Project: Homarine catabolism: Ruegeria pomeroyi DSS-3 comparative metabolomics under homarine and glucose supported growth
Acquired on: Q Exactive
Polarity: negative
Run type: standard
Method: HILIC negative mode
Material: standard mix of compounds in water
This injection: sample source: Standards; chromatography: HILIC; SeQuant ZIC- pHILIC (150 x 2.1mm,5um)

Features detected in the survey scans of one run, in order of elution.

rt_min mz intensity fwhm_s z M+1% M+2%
1.40 171.1381 1.7e5 13 - - -
1.40 250.1447 4.3e4 12 - - -
1.44 194.9393 5.2e4 51 - - -
1.46 61.0161 2.0e5 7 - - -
1.46 226.9677 4.8e4 14 - - -
1.46 232.9243 4.2e4 27 - - -
1.48 119.0603 8.2e4 26 - - -
1.48 223.0278 5.4e4 15 - - -
1.48 192.9107 4.9e4 20 - - -
1.49 214.0813 1.4e5 18 - - -
1.49 241.2172 4.4e4 12 - - -
1.51 173.9566 6.5e4 14 - - -
1.51 234.8717 4.4e4 9 - - -
1.52 239.0594 1.0e5 21 - - -
1.54 61.0164 1.9e5 10 - - -
1.54 156.0558 7.0e4 15 - - -
1.54 235.9533 6.6e4 50 - - -
1.54 115.0025 4.5e4 12 - - -
1.57 258.9210 3.9e4 13 - - -
1.57 165.0188 3.7e4 9 - - -
1.59 184.0622 8.1e4 8 - - -
1.59 158.0463 6.5e4 15 - - -
1.59 138.0299 6.1e4 29 - - -
1.59 133.0590 5.6e4 19 - - -
1.59 170.9960 4.9e4 66 - - -
1.59 134.0587 4.3e4 8 - - -
1.60 116.0243 9.2e4 7 - - -
1.60 173.0459 7.1e4 12 - - -
1.60 202.0728 6.6e4 10 - - -
1.60 200.0936 5.9e4 40 - - -
1.62 120.0555 4.1e5 15 - - -
1.62 121.0508 3.1e5 8 - - -
1.62 133.0509 2.9e5 6 - - -
1.62 150.0663 2.8e5 6 - - -
1.62 134.0349 2.8e5 8 - - -
1.62 136.0506 2.7e5 8 - - -
1.62 123.0552 2.7e5 15 - - -
1.62 148.0506 2.7e5 6 - - -
1.62 163.0616 2.5e5 6 - - -
1.62 171.0668 2.1e5 7 - - -
1.62 186.0778 2.1e5 6 - - -
1.62 111.0552 2.0e5 6 - - -
1.62 134.0713 1.9e5 6 - - -
1.62 147.0666 1.9e5 11 - - -
1.62 159.0667 1.9e5 15 - - -
1.62 157.0510 1.8e5 7 - - -
1.62 67.0289 1.5e5 21 - - -
1.62 175.0618 1.5e5 6 - - -
1.62 173.0824 1.4e5 9 - - -
1.62 108.0555 1.4e5 9 - - -
1.62 172.0620 1.4e5 7 - - -
1.62 76.9868 1.3e5 7 - - -
1.62 162.0664 1.3e5 7 - - -
1.62 125.0345 1.1e5 10 - - -
1.62 162.0776 1.1e5 16 - - -
1.62 189.0774 1.0e5 13 - - -
1.62 84.0191 9.8e4 5 - - -
1.62 135.0302 8.8e4 12 - - -
1.62 135.0554 7.4e4 13 - - -
1.62 174.0776 7.2e4 14 - - -
1.62 161.0459 7.1e4 10 - - -
1.62 148.0619 7.0e4 6 - - -
1.62 152.0456 6.6e4 11 - - -
1.62 216.0885 6.3e4 12 - - -
1.62 474.2853 5.2e4 8 - - -
1.62 133.0396 4.0e4 13 - - -
1.62 100.0027 3.9e4 8 - - -
1.63 129.0910 4.4e5 7 - - -
1.63 66.0085 2.6e5 6 - - -
1.63 65.9973 2.5e5 9 - - -
1.63 95.0239 2.3e5 6 - - -
1.63 122.0348 1.7e5 12 - - -
1.63 138.0662 1.7e5 8 - - -
1.63 108.0191 1.6e5 6 - - -
1.63 97.0395 1.6e5 8 - - -
1.63 69.0082 1.4e5 5 - - -
1.63 177.0773 1.4e5 17 - - -
1.63 93.0082 1.1e5 7 - - -
1.63 123.0664 1.1e5 13 - - -
1.63 98.0348 8.2e4 7 - - -
1.63 127.0502 7.1e4 12 - - -
1.63 146.0350 6.7e4 8 - - -
1.63 123.0188 6.7e4 7 - - -
1.63 725.3723 6.6e4 11 - - -
1.63 89.0133 6.4e4 13 - - -
1.63 94.0286 5.1e4 5 - - -
1.63 204.0885 4.9e4 6 - - -
1.63 115.0501 4.6e4 7 - - -
1.65 61.0020 1.3e5 14 - - -
1.65 166.0396 1.2e5 10 - - -
1.65 171.1018 7.0e4 15 - - -
1.65 117.0447 4.1e4 8 - - -
1.67 153.0184 1.9e5 11 - - -
1.67 149.0086 9.5e4 10 - - -
1.67 108.9951 4.0e4 6 - - -
1.70 517.2834 2.3e5 15 1 25 -
1.70 205.1592 2.2e5 414 - - -
1.70 512.2684 7.1e4 8 - - -
1.70 123.9009 4.2e4 9 - - -
1.71 536.2662 2.6e5 13 - - -
1.71 61.0167 1.9e5 10 - - -
1.71 167.0369 6.8e4 7 - - -
1.73 202.9594 3.5e5 9 - - -
1.73 61.0176 2.2e5 4 - - -
1.73 116.0341 5.7e4 24 - - -
1.74 168.0493 8.2e4 14 - - -
1.74 188.0923 4.8e4 9 - - -
1.76 239.1398 1.0e5 108 - - -
1.76 61.0361 9.8e4 13 - - -
1.76 123.0188 5.0e4 9 - - -
1.77 537.2696 1.0e5 17 - - -
1.79 238.1276 6.5e4 38 - - -
1.79 206.1624 6.0e4 11 - - -
1.79 101.0345 4.7e4 9 - - -
1.80 149.0598 6.5e4 8 - - -
1.82 221.1542 1.0e5 91 - - -
1.82 63.9994 7.3e4 83 - - -
1.82 152.0343 4.7e4 12 - - -
1.82 126.0297 4.3e4 4 - - -
1.83 147.0837 2.2e5 11 - - -
1.83 154.0864 1.0e5 32 - - -
1.83 135.0301 5.2e4 4 - - -
1.85 107.0432 4.1e5 4 - - -
1.85 145.0510 3.9e5 5 - - -
1.85 121.0508 3.1e5 6 - - -
1.85 133.0508 2.6e5 7 - - -
1.85 130.0400 2.4e5 5 - - -
1.85 118.0399 2.1e5 6 - - -
1.85 111.0552 2.0e5 4 - - -
1.85 108.0191 1.4e5 7 - - -
1.85 90.0085 1.2e5 4 - - -
1.85 162.0664 9.5e4 7 - - -
1.85 123.0665 9.2e4 3 - - -
1.85 107.0369 7.4e4 8 - - -
1.85 98.0348 6.2e4 9 - - -
1.85 99.9245 6.0e4 30 - - -
1.85 148.0619 4.2e4 9 - - -
1.87 69.0081 1.1e5 8 - - -
1.87 225.0072 1.1e5 10 - - -
1.87 170.9960 5.9e4 24 - - -
1.87 61.0032 5.8e4 9 - - -
1.87 127.0502 5.2e4 7 - - -
1.87 237.8709 4.7e4 13 - - -
1.88 61.0166 2.1e5 10 - - -
1.88 80.0105 5.0e4 26 - - -
1.92 171.0113 1.6e5 8 - - -
1.92 234.8717 3.8e4 8 - - -
1.93 131.0703 4.8e4 7 - - -
1.95 129.0294 4.3e4 16 - - -
1.95 334.1146 4.0e4 6 - - -
1.95 88.9868 4.0e4 9 - - -
1.95 126.0298 3.9e4 11 - - -
1.96 119.0239 5.6e4 22 - - -
1.96 160.8919 5.2e4 26 - - -
1.98 226.9499 4.6e4 15 - - -
1.99 135.0440 1.6e5 7 - - -
1.99 332.1354 4.8e4 10 - - -
2.01 61.0165 1.5e5 7 - - -
2.01 232.9242 1.1e5 20 - - -
2.04 173.0823 1.2e5 9 - - -
2.04 94.0286 5.5e4 16 - - -
2.04 114.9350 5.0e4 22 - - -
2.04 71.0126 4.3e4 18 - - -
2.06 121.0508 2.9e5 12 - - -
2.06 130.0400 2.7e5 15 - - -
2.06 133.0509 2.6e5 13 - - -
2.06 163.0617 2.3e5 8 - - -
2.06 118.0399 2.1e5 16 - - -
2.06 186.0778 1.8e5 18 - - -
2.06 119.0603 1.0e5 7 - - -
2.06 89.0132 9.1e4 13 - - -
2.06 82.0479 8.6e4 126 - - -
2.06 190.0728 8.3e4 12 - - -
2.06 161.0459 5.7e4 15 - - -
2.06 183.0668 5.5e4 10 - - -
2.06 158.0463 5.4e4 11 - - -
2.06 200.0936 5.2e4 19 - - -
2.06 165.0772 5.2e4 25 - - -
2.06 173.0459 4.9e4 11 - - -
2.06 61.0271 4.6e4 13 - - -
2.06 92.0322 4.2e4 16 - - -
2.06 283.6372 4.0e4 22 - - -
2.08 154.9464 3.1e5 22 - - -
2.08 174.9539 6.7e4 16 - - -
2.08 148.0618 4.8e4 9 - - -
2.08 152.0343 3.9e4 9 - - -
2.08 82.9597 3.8e4 11 - - -
2.09 92.0242 4.3e5 8 - - -
2.09 145.0510 3.6e5 13 - - -
2.09 131.0353 2.4e5 13 - - -
2.09 136.0505 2.1e5 9 - - -
2.09 157.0510 1.8e5 15 - - -
2.09 66.0085 1.5e5 4 - - -
2.09 135.0665 1.2e5 17 - - -
2.09 149.0459 9.5e4 11 - - -
2.09 61.0029 9.3e4 8 - - -
2.09 67.0289 9.2e4 6 - - -
2.09 160.0508 7.8e4 9 - - -
2.09 146.0349 7.4e4 13 - - -
2.09 133.0396 6.6e4 10 - - -
